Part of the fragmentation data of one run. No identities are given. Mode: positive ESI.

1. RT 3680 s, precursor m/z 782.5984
                mz relative abundance
=====================================
          764.6972               0.25
          763.7173               0.10
          723.6139               0.49
          641.6639               0.46
          599.6216               0.06
          422.3885               0.50
          421.4051               1.00
          420.4330               0.69
          393.3880               0.11
          390.3391               0.19
          363.3179               0.11
          362.3401               0.20
          361.3074               0.13

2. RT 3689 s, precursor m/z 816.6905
                mz relative abundance
=====================================
          186.0775               0.17
          185.0767               0.28
          184.0732               1.00

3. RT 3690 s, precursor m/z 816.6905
                mz relative abundance
=====================================
          798.7870               0.27
          773.6884               0.05
          757.5101               0.10
          631.6561               0.24
          186.0019               0.20
          184.9776               0.32
          183.9725               1.00

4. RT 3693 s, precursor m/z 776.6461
                mz relative abundance
=====================================
          652.6003               0.12
          186.0775               0.07
          185.0767               0.20
          184.0732               1.00

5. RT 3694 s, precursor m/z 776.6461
                mz relative abundance
=====================================
          652.7219               0.90
          186.0321               0.06
          185.0176               0.22
          184.0170               1.00

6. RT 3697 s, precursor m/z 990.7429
                mz relative abundance
=====================================
          973.6930               0.21
          972.8244               0.89
          972.1892               0.20
          961.0330               0.18
          957.6855               0.13
          955.6588               0.10
          930.9524               0.11
          865.7510               0.11
          858.8198               0.11
          845.8424               0.10
          810.7490               0.50
          770.4168               0.15
          648.7667               1.00
          446.4154               0.10

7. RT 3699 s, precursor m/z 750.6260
                mz relative abundance
=====================================
          626.7101               0.25
          364.2921               0.04
          186.0350               0.09
          185.0322               0.26
          184.0414               1.00

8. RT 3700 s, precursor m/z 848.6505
                mz relative abundance
=====================================
          789.6421               0.22
          747.5995               0.07
          707.7009               0.88
          663.6641               0.18
          183.9849               1.00

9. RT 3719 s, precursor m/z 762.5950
                mz relative abundance
=====================================
          762.5883               0.11
          663.4924               0.05
          638.5741               0.04
          577.5354               0.33
          185.9910               0.05
          184.9510               0.13
          183.9603               1.00

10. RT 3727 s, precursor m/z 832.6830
                mz relative abundance
=====================================
          814.6356               0.26
          789.4645               0.05
          773.6129               0.07
          691.6795               0.08
          647.6172               0.06
          633.6447               0.07
          481.9926               0.05
          474.3801               1.00
          472.3766               0.46
          446.3517               0.66
          387.2925               0.15
          361.2386               0.06
          359.3122               0.12
          184.0327               0.06

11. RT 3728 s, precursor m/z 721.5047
                mz relative abundance
=====================================
          703.6943               0.05
          580.6874               0.14
          184.9313               0.12
          183.9709               1.00

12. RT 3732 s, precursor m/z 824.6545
                mz relative abundance
=====================================
          765.6688               0.11
          764.7138               0.07
          683.6960               1.00
          184.0213               0.43

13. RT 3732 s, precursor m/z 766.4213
                mz relative abundance
=====================================
          723.5288               0.26
          707.4984               0.16
          668.4702               0.11
          625.5615               0.08
          603.5756               0.09
          583.5038               0.05
          307.2987               0.05
          294.3144               0.05
          279.2677               0.09
          186.0777               0.05
          184.0731               1.00
          164.0082               0.30
          146.9817               0.21
          120.9659               0.23

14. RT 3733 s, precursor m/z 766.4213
                mz relative abundance
=====================================
          723.6327               1.00
          707.6095               0.55
          668.6111               0.11
          625.6118               0.20
          184.0308               0.09

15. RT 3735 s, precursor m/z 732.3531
                mz relative abundance
=====================================
          732.3526               1.00
          656.4998               0.02
          184.0731               0.52

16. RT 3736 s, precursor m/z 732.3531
                mz relative abundance
=====================================
          714.8118               0.09
          591.7256               0.13
          393.4009               0.09
          392.3059               0.05
          184.0107               1.00

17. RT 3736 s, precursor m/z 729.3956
                mz relative abundance
=====================================
          712.5231               0.69
          711.5537               0.36
          685.7490               0.10
          671.5922               0.12
          670.5583               0.29
          669.7206               0.14
          552.6538               0.13
          392.4007               0.13
          391.3115               0.25
          390.4256               0.22
          353.3867               1.00
          352.4369               0.40
          343.1954               0.10
          342.0729               0.15

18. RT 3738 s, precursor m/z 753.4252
                mz relative abundance
=====================================
          735.7555               0.29
          710.5886               0.90
          709.6182               0.97
          655.7364               0.21
          629.6797               0.55
          628.7069               0.87
          612.6722               0.32
          414.3049               0.13
          393.3661               0.88
          392.3483               1.00
          365.3748               0.10
          364.4277               0.18
          362.3253               0.29
          361.3496               0.17

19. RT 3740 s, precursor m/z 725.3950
                mz relative abundance
=====================================
          708.4768               0.45
          707.8156               0.12
          351.4026               1.00
          340.0656               0.20
          333.3597               0.23

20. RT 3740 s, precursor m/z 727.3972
                mz relative abundance
=====================================
          710.9127               0.09
          710.2159               1.00
          708.5858               0.11
          353.4066               0.67
          352.4104               0.42
          351.3740               0.84
          342.0323               0.16
          341.1375               0.11
          340.1538               0.20
          334.4003               0.06

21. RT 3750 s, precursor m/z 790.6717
                mz relative abundance
=====================================
          790.6636               0.09
          606.6335               0.22
          185.9708               0.04
          184.9861               0.18
          183.9987               1.00

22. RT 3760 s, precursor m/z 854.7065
                mz relative abundance
=====================================
          737.5396               0.06
          185.0766               0.04
          184.0730               1.00

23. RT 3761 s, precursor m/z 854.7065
                mz relative abundance
=====================================
          837.7449               0.09
          836.8022               0.60
          811.7585               0.37
          796.7269               0.42
          795.6600               1.00
          794.6121               0.10
          769.5076               0.08
          767.6136               0.07
          713.7811               0.25
          674.8188               0.08
          671.6769               0.08
          669.6797               0.13
          655.7274               0.45
          184.0801               0.11

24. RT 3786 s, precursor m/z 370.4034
                mz relative abundance
=====================================
          355.1679               0.22
          353.3511               0.39
          352.4070               1.00
          338.3845               0.24
          329.0414               0.07

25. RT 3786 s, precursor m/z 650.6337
                mz relative abundance
=====================================
          650.6418               0.15
          632.6262               1.00
          614.6219               0.28
          284.2949               0.15
          283.2817               0.06
          268.2905               0.20
          267.2873               0.67
          266.2845               0.90
          265.2717               0.31
          264.2684               0.23
          253.2700               0.06
          252.2681               0.04
          123.1163               0.06
           97.1009               0.05

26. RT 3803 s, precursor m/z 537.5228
                mz relative abundance
=====================================
          519.5696               0.12
          297.3000               0.34
          281.2378               1.00
          263.2947               0.31
          257.3089               0.08
          239.1922               0.16
          225.2491               0.33
          183.1788               0.08
          169.1357               0.16
          155.1102               0.23
          141.0499               0.18
          127.0277               0.13
          113.1397               0.10
           99.0653               0.11

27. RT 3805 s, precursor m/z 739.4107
                mz relative abundance
=====================================
          722.3254               0.55
          721.0526               0.04
          641.6324               0.12
          640.6625               0.14
          619.6961               0.13
          618.6404               0.19
          615.6793               0.07
          614.6048               0.15
          593.6157               0.07
          592.6277               0.17
          365.3345               1.00
          339.9912               0.21

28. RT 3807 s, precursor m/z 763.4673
                mz relative abundance
=====================================
          746.4814               0.26
          745.8284               0.11
          639.6202               0.07
          622.7698               0.10
          621.6773               0.10
          508.1622               0.11
          507.1666               0.09
          506.1689               0.13
          407.4067               1.00
          389.4066               0.39
          322.0108               0.23
          283.0189               0.11
          184.9808               0.08
          183.9785               0.55

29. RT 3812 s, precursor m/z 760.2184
                mz relative abundance
=====================================
          417.0336               0.19
          359.0277               0.13
          355.0693               0.13
          343.0148               0.17
          342.0175               0.12
          341.0169               0.22
          301.0585               0.12
          299.0616               0.22
          283.0477               0.19
          282.0507               0.16
          281.0506               0.37
          221.0841               0.22
          184.0730               1.00
          149.0446               0.31

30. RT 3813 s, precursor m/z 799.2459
                mz relative abundance
=====================================
          781.7983               0.11
          780.7936               0.05
          740.6219               0.23
          739.6133               1.00
          738.5291               0.12
          658.8344               0.14
          657.7262               0.13
          614.8200               0.05
          183.9679               0.85

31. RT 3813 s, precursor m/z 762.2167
                mz relative abundance
=====================================
          621.6528               0.33
          620.6481               1.00
          507.1238               0.70
          506.1370               0.39
          505.1446               0.64
          504.2404               0.14
          433.1152               0.27
          432.1636               0.20
          431.0639               0.41
          430.1018               0.14
          283.0054               0.63
          281.9971               0.26
          280.9849               0.36
          183.9942               0.75

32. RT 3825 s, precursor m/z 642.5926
                mz relative abundance
=====================================
          625.6405               1.00
          624.7350               0.75
          607.7782               0.47
          606.8978               0.06
          583.6549               0.05
          537.6641               0.13
          495.6743               0.05
          369.3622               0.14
          343.4260               0.10
          342.4200               0.24
          341.3419               0.29
          340.3268               0.13
          339.4026               0.07
          264.2945               0.08

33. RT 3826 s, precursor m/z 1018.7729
                mz relative abundance
=====================================
         1000.8965               1.00
         1000.0598               0.18
          983.5855               0.25
          974.4177               0.18
          960.9196               0.16
          941.3030               0.15
          906.6267               0.28
          895.6238               0.15
          878.8181               0.16
          864.8390               0.29
          838.6478               0.14
          734.4759               0.19
          676.8511               0.16
          609.6721               0.20

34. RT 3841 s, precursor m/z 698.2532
                mz relative abundance
=====================================
          369.1219               0.08
          355.0699               0.08
          312.2982               0.08
          311.2942               0.10
          299.0617               0.22
          295.1029               0.27
          281.0509               0.39
          239.0948               0.27
          225.0428               0.54
          221.0842               1.00
          207.0325               0.22
          167.0554               0.05
          149.0447               0.43
          147.0655               0.13

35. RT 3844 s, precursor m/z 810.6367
                mz relative abundance
=====================================
          792.7380               0.21
          751.6660               0.89
          750.6870               0.14
          669.7399               0.94
          630.7319               0.16
          627.6494               0.09
          474.4525               1.00
          472.4307               0.16
          449.4624               0.14
          448.4335               0.08
          446.4113               0.10
          419.4456               0.10
          392.3626               0.25
          337.3015               0.12

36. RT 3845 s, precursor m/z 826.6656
                mz relative abundance
=====================================
          783.5619               0.21
          767.6631               1.00
          766.6889               0.13
          725.5240               0.07
          685.6631               0.39
          646.7762               0.04
          627.5979               0.24
          183.9723               0.95

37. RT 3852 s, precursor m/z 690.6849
                mz relative abundance
=====================================
          673.8079               0.20
          672.7748               0.62
          655.7332               0.06
          632.7527               0.25
          631.6286               0.08
          630.5066               0.09
          579.4758               0.51
          565.4551               0.88
          549.7057               0.09
          496.6725               1.00
          453.2944               0.07
          439.3234               0.07
          351.3351               0.06
          184.0216               0.10

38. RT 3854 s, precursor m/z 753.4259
                mz relative abundance
=====================================
          736.3419               0.37
          379.4118               1.00
          361.3958               0.33
          340.0942               0.22

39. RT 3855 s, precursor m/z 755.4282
                mz relative abundance
=====================================
          738.4460               0.76
          737.5523               0.18
          736.3995               0.08
          695.6077               0.05
          381.4031               0.69
          380.4260               0.48
          379.3669               1.00
          363.4060               0.24
          361.3836               0.35
          342.0041               0.15
          341.1001               0.08
          340.0051               0.19
          223.2064               0.04

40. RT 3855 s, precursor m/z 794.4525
                mz relative abundance
=====================================
          751.5593               0.06
          735.5284               0.17
          589.5546               0.05
          307.2990               0.04
          184.0730               1.00
          164.0079               0.05
          146.9815               0.16

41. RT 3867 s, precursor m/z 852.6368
                mz relative abundance
=====================================
          711.6271               0.31
          425.3985               0.29
          203.1792               0.04
          184.0730               1.00

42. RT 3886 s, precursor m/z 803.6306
                mz relative abundance
=====================================
          662.7283               1.00
          661.7482               0.11
          185.0136               0.05
          184.0110               0.63

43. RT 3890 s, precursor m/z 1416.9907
                mz relative abundance
=====================================
         1398.8519               1.00
         1374.1395               0.29
         1363.5592               0.48
         1356.3910               0.31
         1315.5392               0.27
         1289.2264               0.47
         1286.4757               0.26
          912.4557               0.42
          878.6605               0.43
          851.7767               0.32
          837.9718               0.58
          654.5728               0.26
          637.5665               0.26
          463.7391               0.30

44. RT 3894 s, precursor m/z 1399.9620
                mz relative abundance
=====================================
         1382.0948               0.60
         1339.9967               0.82
         1306.1940               0.43
         1270.3478               0.32
         1167.8514               0.45
          876.6261               0.41
          849.6560               0.47
          825.7251               1.00
          823.5105               0.95
          822.7645               0.63
          747.8209               0.37
          740.8688               0.36
          548.5392               0.37
          547.5437               0.75

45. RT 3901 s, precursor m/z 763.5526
                mz relative abundance
=====================================
          746.7627               0.05
          745.7834               0.18
          705.6664               0.05
          703.8639               0.05
          665.5485               0.06
          664.6539               0.08
          639.7524               0.22
          622.8290               0.05
          617.7687               0.12
          578.6487               0.25
          407.4401               0.14
          185.9931               0.08
          185.0158               0.20
          184.0105               1.00

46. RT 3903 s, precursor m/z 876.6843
                mz relative abundance
=====================================
          858.6701               0.15
          833.7159               0.23
          817.6962               0.49
          816.7764               0.13
          775.6254               0.05
          735.7040               0.98
          693.6757               0.07
          691.6727               0.33
          690.7693               0.12
          602.6102               0.22
          601.6318               0.04
          592.2155               0.04
          526.4085               0.08
          183.9606               1.00

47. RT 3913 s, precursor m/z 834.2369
                mz relative abundance
=====================================
          359.0282               0.24
          357.0677               0.76
          356.0697               0.47
          355.0698               1.00
          341.0168               0.28
          299.0617               0.39
          285.0097               0.25
          283.0482               0.24
          282.0511               0.23
          281.0510               0.66
          239.0948               0.23
          221.0840               0.78
          184.0731               0.25
          149.0447               0.51

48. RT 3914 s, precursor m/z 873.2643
                mz relative abundance
=====================================
          855.8262               0.18
          854.9001               0.13
          837.6672               0.04
          814.6655               0.36
          813.7522               1.00
          812.7254               0.11
          784.8605               0.06
          771.6000               0.05
          688.8353               0.12
          687.8365               0.25
          599.5852               0.45
          309.3049               0.07
          274.9265               0.05
          184.0029               0.07

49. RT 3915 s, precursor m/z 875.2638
                mz relative abundance
=====================================
          857.9814               0.06
          856.8630               0.05
          832.6941               0.09
          831.7097               0.13
          816.7387               0.63
          815.7080               1.00
          734.8041               0.07
          733.8046               0.11
          690.7849               0.22
          689.7727               0.12
          601.6833               0.11
          600.5682               0.04

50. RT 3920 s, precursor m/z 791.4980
                mz relative abundance
=====================================
          774.6257               0.18
          773.8497               0.11
          772.7120               0.08
          693.6952               0.07
          667.7127               0.19
          649.6854               0.08
          645.8271               0.10
          606.6688               0.82
          605.6703               0.16
          435.5014               1.00
          434.8677               0.08
          417.4752               0.54
          321.9760               0.24
          183.9899               0.34

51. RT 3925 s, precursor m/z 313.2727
                mz relative abundance
=====================================
          258.1832               0.09
          257.2252               1.00
          239.1880               0.86
          221.2564               0.11
          151.1441               0.09
          137.1033               0.18
          123.1259               0.27
          111.1115               0.11
          109.0514               0.27
           97.0369               0.16
           95.0330               0.32
           83.0307               0.18
           81.0226               0.19
           71.0730               0.09

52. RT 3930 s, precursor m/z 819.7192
                mz relative abundance
=====================================
          801.8466               0.16
          678.7520               0.05
          634.6589               0.17
          185.9594               0.12
          185.0585               0.31
          183.9825               1.00

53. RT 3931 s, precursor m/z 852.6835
                mz relative abundance
=====================================
          793.7091               0.52
          792.7002               0.24
          711.7319               0.90
          690.7848               0.11
          672.7742               0.29
          183.9893               1.00

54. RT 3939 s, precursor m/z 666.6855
                mz relative abundance
=====================================
          658.4202               0.05
          649.6780               0.32
          648.6421               1.00
          631.5820               0.12
          624.7587               0.09
          610.4519               0.65
          609.6104               0.17
          608.6964               0.27
          607.5743               0.07
          606.7073               0.06
          554.5106               0.05
          542.5217               0.06
          327.2185               0.06
          311.3608               0.33

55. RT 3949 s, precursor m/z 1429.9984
                mz relative abundance
=====================================
         1412.3271               0.32
         1411.3126               0.39
         1387.2109               0.29
         1297.0601               0.25
         1184.4508               0.24
         1090.7114               0.50
         1069.9691               0.27
          854.6283               0.43
          853.5674               0.64
          851.7471               1.00
          839.6890               0.48
          602.7703               0.48
          577.5927               0.30
          576.5699               0.80

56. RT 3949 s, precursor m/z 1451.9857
                mz relative abundance
=====================================
          602.5215               0.21
          601.5182               0.24
          576.5060               0.23
          575.5015               0.24
          275.9720               0.05
          274.9689               1.00
          256.9582               0.12
          121.1010               0.04
          109.1007               0.04
           95.0851               0.05

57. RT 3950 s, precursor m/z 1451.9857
                mz relative abundance
=====================================
          878.5244               0.12
          877.5535               0.30
          876.5524               1.00
          875.5629               0.71
          851.5298               0.18
          850.5338               0.86
          849.5670               0.77
          848.6448               0.13
          847.5441               0.09
          603.6028               0.09
          602.6064               0.30
          601.5744               0.26
          576.5806               0.28
          575.5925               0.29

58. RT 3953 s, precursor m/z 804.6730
                mz relative abundance
=====================================
          663.7493               0.09
          605.6774               0.14
          185.9942               0.04
          185.0131               0.20
          184.0175               1.00

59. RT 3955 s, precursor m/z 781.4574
                mz relative abundance
=====================================
          764.3615               0.28
          407.4072               1.00
          389.3971               0.43
          340.0264               0.17

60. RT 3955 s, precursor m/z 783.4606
                mz relative abundance
=====================================
          739.5710               0.11
          724.4927               0.35
          723.4907               0.41
          658.6407               0.06
          656.5069               0.07
          600.5030               0.41
          599.5002               0.64
          578.5240               0.14
          577.5142               0.23
          185.0767               0.11
          184.0731               1.00
          164.0086               0.12
          146.9816               0.91
           95.0860               0.07

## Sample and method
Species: Homo sapiens
Mass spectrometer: LTQ Orbitrap Velos
Method: lipidomics, positive mode
Time: 0 hours
Material: Calu-3 2B4 cells
Treatment: MERS-CoV delta35 mutant infection
Project: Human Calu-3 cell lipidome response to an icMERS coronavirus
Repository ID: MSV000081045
